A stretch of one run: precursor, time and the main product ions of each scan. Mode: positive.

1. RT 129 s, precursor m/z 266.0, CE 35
Large (> 30 %): 249.2 | Medium (5–30 %): 248.6

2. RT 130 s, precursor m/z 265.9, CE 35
Large (> 30 %): 249.1

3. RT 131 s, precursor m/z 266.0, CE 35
Large (> 30 %): 249.1

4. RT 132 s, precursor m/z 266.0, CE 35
Large (> 30 %): 249.0

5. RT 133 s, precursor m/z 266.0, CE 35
Large (> 30 %): 249.0

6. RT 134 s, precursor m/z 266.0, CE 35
Large (> 30 %): 249.0

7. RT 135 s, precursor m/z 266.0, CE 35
Large (> 30 %): 249.0

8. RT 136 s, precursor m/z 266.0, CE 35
Large (> 30 %): 249.2 | Medium (5–30 %): 248.5

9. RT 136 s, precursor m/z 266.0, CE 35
Large (> 30 %): 249.0

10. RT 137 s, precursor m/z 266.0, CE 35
Large (> 30 %): 249.1

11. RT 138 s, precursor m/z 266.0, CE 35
Large (> 30 %): 249.1

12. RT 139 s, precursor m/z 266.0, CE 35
Large (> 30 %): 249.0

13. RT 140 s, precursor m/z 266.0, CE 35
Large (> 30 %): 249.1

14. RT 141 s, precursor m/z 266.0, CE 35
Large (> 30 %): 249.1

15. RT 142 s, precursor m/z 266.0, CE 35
Large (> 30 %): 249.1 | Medium (5–30 %): 248.5

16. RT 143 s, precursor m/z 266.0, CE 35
Large (> 30 %): 249.1

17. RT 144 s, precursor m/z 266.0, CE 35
Large (> 30 %): 249.0

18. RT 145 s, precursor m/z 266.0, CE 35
Large (> 30 %): 249.0

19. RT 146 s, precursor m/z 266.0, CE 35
Large (> 30 %): 249.1

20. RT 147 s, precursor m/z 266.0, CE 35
Large (> 30 %): 249.1

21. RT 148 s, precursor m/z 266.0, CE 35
Large (> 30 %): 249.1

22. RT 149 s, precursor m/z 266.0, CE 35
Large (> 30 %): 249.0

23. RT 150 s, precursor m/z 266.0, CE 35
Large (> 30 %): 249.1

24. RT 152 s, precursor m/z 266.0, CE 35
Large (> 30 %): 249.0

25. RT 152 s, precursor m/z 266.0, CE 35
Large (> 30 %): 249.1

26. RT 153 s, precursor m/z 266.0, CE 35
Large (> 30 %): 249.0

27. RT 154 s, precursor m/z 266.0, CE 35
Large (> 30 %): 249.0

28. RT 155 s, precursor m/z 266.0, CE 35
Large (> 30 %): 249.0

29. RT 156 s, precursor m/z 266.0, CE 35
Large (> 30 %): 249.0

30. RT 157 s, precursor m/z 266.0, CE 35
Large (> 30 %): 249.1

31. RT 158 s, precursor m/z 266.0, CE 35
Large (> 30 %): 249.0

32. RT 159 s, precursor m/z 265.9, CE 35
Large (> 30 %): 249.2 | Medium (5–30 %): 248.6

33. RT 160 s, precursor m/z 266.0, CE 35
Large (> 30 %): 249.1

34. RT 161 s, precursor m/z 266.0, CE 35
Large (> 30 %): 249.1

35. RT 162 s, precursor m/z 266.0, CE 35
Large (> 30 %): 249.0

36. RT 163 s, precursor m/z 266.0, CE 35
Large (> 30 %): 249.0

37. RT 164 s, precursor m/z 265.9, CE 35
Large (> 30 %): 249.2

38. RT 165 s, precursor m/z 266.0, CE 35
Large (> 30 %): 249.1

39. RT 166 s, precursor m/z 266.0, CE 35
Large (> 30 %): 249.1

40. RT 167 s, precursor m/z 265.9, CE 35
Large (> 30 %): 249.2

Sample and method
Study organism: Lotus japonicus
Instrument: LTQ-FT (Thermo Fisher Scientific)
Run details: ecotype: B-129; organism: Lotus japonicus; tissue: stem
Data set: Metabolic profiling of flavonoids in Lotus japonicus
Repository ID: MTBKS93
